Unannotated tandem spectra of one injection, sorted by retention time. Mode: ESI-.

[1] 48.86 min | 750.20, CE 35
Product m/z   Rel. Int.
=======================
     361.85        0.13
     610.06        0.12
     616.07        0.33
     649.01        0.16
     665.65        0.12
     668.08        0.14
     669.64        0.74
     674.86        0.12
     682.04        0.32
     690.12        0.23
     704.11        1.00
     705.94        0.17
     719.52        0.63
     732.67        0.23

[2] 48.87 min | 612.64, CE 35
Product m/z   Rel. Int.
=======================
     445.87        0.38
     454.14        0.11
     466.19        0.14
     545.01        0.22
     566.87        0.09
     568.73        0.31
     573.92        0.63
     576.03        0.27
     579.98        0.19
     583.62        0.15
     586.94        0.16
     594.07        1.00
     595.09        0.20
     603.82        0.32

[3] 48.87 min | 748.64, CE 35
Product m/z   Rel. Int.
=======================
     602.72        0.90
     642.97        0.11
     655.99        0.79
     656.74        0.80
     680.26        0.24
     701.87        0.47
     702.80        1.00
     706.12        1.00
     721.98        0.34
     728.72        0.46
     729.95        0.75
     743.69        0.38

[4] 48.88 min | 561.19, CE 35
Product m/z   Rel. Int.
=======================
     195.05        0.25
     341.29        0.22
     373.17        0.28
     400.03        0.38
     462.07        0.20
     463.36        0.22
     469.23        0.31
     492.93        0.48
     498.38        0.41
     514.96        0.41
     520.12        0.87
     542.85        1.00
     543.52        0.56
     552.11        0.23

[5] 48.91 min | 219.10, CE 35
Product m/z   Rel. Int.
=======================
     175.11        0.02
     201.03        1.00
     202.01        0.01
     203.05        0.02

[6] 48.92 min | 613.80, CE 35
Product m/z   Rel. Int.
=======================
     315.62        0.36
     423.18        0.65
     468.04        0.50
     546.17        0.18
     568.01        0.70
     568.90        0.31
     571.23        0.45
     583.28        0.25
     590.86        1.00
     594.73        0.47
     595.86        0.91
     597.16        0.50
     598.85        0.19
     613.80        0.21

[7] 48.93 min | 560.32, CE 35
Product m/z   Rel. Int.
=======================
     312.20        0.15
     412.10        0.21
     431.91        0.17
     468.42        0.16
     488.01        0.15
     492.05        0.17
     514.05        0.77
     515.62        0.23
     523.14        0.13
     524.05        1.00
     524.86        0.20
     530.86        0.44
     541.80        0.51
     550.86        0.42

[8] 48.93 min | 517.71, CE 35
Product m/z   Rel. Int.
=======================
     380.95        0.24
     457.32        0.22
     470.93        0.58
     471.76        0.24
     472.82        0.33
     473.55        0.49
     489.05        0.94
     496.59        0.52
     499.13        0.61
     499.99        1.00
     500.63        0.87
     501.29        0.26
     508.74        0.20
     517.45        0.47

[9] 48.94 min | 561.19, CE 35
Product m/z   Rel. Int.
=======================
     337.27        0.12
     389.27        0.38
     412.71        0.20
     443.06        0.12
     489.11        0.15
     492.88        0.24
     498.84        0.14
     514.98        0.24
     515.91        0.25
     516.97        0.63
     542.98        1.00
     543.83        0.16
     546.24        0.11
     553.01        0.48

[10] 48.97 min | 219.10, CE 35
Product m/z   Rel. Int.
=======================
     201.05        1.00
     203.07        0.02

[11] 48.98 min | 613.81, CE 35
Product m/z   Rel. Int.
=======================
     239.39        0.22
     528.19        0.16
     529.02        0.32
     541.98        0.15
     549.52        0.17
     554.31        0.29
     555.54        0.17
     567.14        0.31
     569.00        0.30
     595.30        1.00
     596.36        0.40
     597.27        0.21
     604.42        0.15
     613.97        0.55

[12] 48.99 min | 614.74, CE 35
Product m/z   Rel. Int.
=======================
     413.50        0.33
     428.19        0.18
     525.90        0.14
     526.90        0.36
     536.81        0.40
     539.95        0.13
     551.47        0.17
     559.86        0.18
     560.61        0.13
     568.01        0.45
     568.87        0.35
     570.98        1.00
     596.98        0.19
     599.03        0.21

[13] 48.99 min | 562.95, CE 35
Product m/z   Rel. Int.
=======================
     255.29        0.48
     261.06        0.41
     307.41        0.45
     456.52        0.57
     462.24        0.53
     466.43        0.41
     475.38        0.28
     481.01        0.25
     494.01        0.33
     505.16        0.32
     517.03        1.00
     519.61        0.61
     540.08        0.33
     553.74        0.48

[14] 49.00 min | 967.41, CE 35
Product m/z   Rel. Int.
=======================
     656.33        0.05
     807.17        1.00
     884.67        0.03
     887.30        0.04
     920.44        0.07
     930.88        0.23
     931.66        0.40
     937.92        0.12
     948.77        0.17
     949.83        0.06

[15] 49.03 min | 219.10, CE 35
Product m/z   Rel. Int.
=======================
     175.12        0.01
     201.13        1.00
     203.15        0.03

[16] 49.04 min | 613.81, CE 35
Product m/z   Rel. Int.
=======================
     267.08        0.40
     293.16        0.42
     416.07        0.30
     489.81        0.35
     517.26        0.61
     545.77        0.68
     555.29        0.57
     567.06        0.85
     574.64        0.40
     592.78        0.92
     594.99        1.00
     596.04        0.94
     604.16        0.72
     613.80        0.46

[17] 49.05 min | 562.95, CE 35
Product m/z   Rel. Int.
=======================
     313.06        0.07
     344.18        0.08
     359.49        0.07
     362.86        0.12
     396.41        0.18
     447.41        0.10
     478.79        0.17
     501.88        0.20
     503.46        0.18
     517.25        0.36
     518.55        0.11
     527.08        0.16
     545.11        1.00
     549.45        0.06

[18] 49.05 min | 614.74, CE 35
Product m/z   Rel. Int.
=======================
     435.08        0.11
     479.19        0.41
     488.47        0.08
     494.95        0.79
     538.09        0.19
     540.20        0.11
     546.04        0.19
     551.00        1.00
     568.22        0.10
     570.50        0.11
     577.46        0.29
     588.08        0.10
     596.98        0.34
     606.06        0.12

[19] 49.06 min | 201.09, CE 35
Product m/z   Rel. Int.
=======================
      59.03        0.02
      74.95        0.04
      92.73        0.06
     123.22        0.01
     128.86        0.04
     139.05        0.02
     140.93        0.03
     154.96        0.02
     157.12        0.24
     159.15        0.01
     183.15        0.15
     185.02        1.00

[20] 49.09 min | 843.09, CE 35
Product m/z   Rel. Int.
=======================
     714.72        0.17
     742.77        0.24
     746.98        0.18
     760.67        0.51
     770.53        0.18
     788.52        0.26
     797.09        0.18
     798.75        0.41
     816.94        0.36
     824.24        0.27
     824.93        1.00
     843.46        0.05

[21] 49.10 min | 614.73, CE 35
Product m/z   Rel. Int.
=======================
     223.90        0.13
     466.76        0.24
     471.47        0.11
     491.06        0.17
     542.03        0.11
     556.19        0.17
     558.87        0.24
     568.83        1.00
     570.10        0.30
     578.77        0.24
     597.07        0.49
     606.32        0.20
     612.85        0.21
     614.75        0.46

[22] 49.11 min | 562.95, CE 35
Product m/z   Rel. Int.
=======================
     246.85        0.27
     271.75        0.38
     354.32        0.28
     447.28        0.19
     475.00        0.17
     478.64        0.30
     494.62        0.29
     500.76        0.69
     506.48        0.22
     514.27        0.67
     517.16        0.51
     533.62        0.94
     540.37        0.52
     544.61        1.00

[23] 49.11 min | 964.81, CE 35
Product m/z   Rel. Int.
=======================
     874.57        0.92
     916.14        0.79
     920.89        0.35
     943.96        0.55
     946.61        0.67
     947.32        0.47
     947.95        1.00

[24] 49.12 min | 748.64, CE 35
Product m/z   Rel. Int.
=======================
     544.10        0.16
     602.16        0.33
     629.66        0.14
     660.82        0.39
     686.23        0.06
     693.57        0.25
     701.87        0.10
     702.85        0.13
     712.51        0.50
     720.73        0.18
     726.06        1.00
     728.52        0.45
     729.96        0.22
     730.96        0.64

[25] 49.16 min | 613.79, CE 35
Product m/z   Rel. Int.
=======================
     456.93        0.10
     465.30        0.19
     490.26        0.20
     492.14        0.11
     498.90        0.33
     503.38        0.19
     517.09        0.10
     521.37        0.09
     529.30        0.51
     550.64        0.20
     567.09        0.10
     569.33        0.38
     595.03        0.13
     605.99        1.00

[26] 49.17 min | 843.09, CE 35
Product m/z   Rel. Int.
=======================
     513.58        0.15
     642.39        0.09
     756.98        0.15
     775.89        0.41
     796.40        1.00
     797.47        0.64
     798.70        0.16
     813.53        0.22
     824.82        0.56

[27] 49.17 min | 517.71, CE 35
Product m/z   Rel. Int.
=======================
     305.35        0.37
     323.19        0.32
     375.30        0.30
     380.38        0.33
     432.09        0.42
     432.72        0.37
     442.97        0.43
     471.50        1.00
     472.95        0.45
     473.68        0.66
     476.29        0.49
     481.72        0.77
     499.17        0.49
     502.93        0.62

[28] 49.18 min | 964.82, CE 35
Product m/z   Rel. Int.
=======================
     902.70        1.00

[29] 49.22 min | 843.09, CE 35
Product m/z   Rel. Int.
=======================
     630.34        0.07
     754.65        0.06
     785.99        0.08
     787.82        0.24
     805.61        0.13
     813.75        1.00
     823.79        0.37
     825.25        0.53
     834.87        0.34

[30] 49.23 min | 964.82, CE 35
Product m/z   Rel. Int.
=======================
     727.79        0.39
     900.59        0.24
     904.49        0.65
     947.60        1.00

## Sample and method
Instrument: LTQ-FT (Thermo Fisher Scientific)
Sample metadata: blank or medium control
Title: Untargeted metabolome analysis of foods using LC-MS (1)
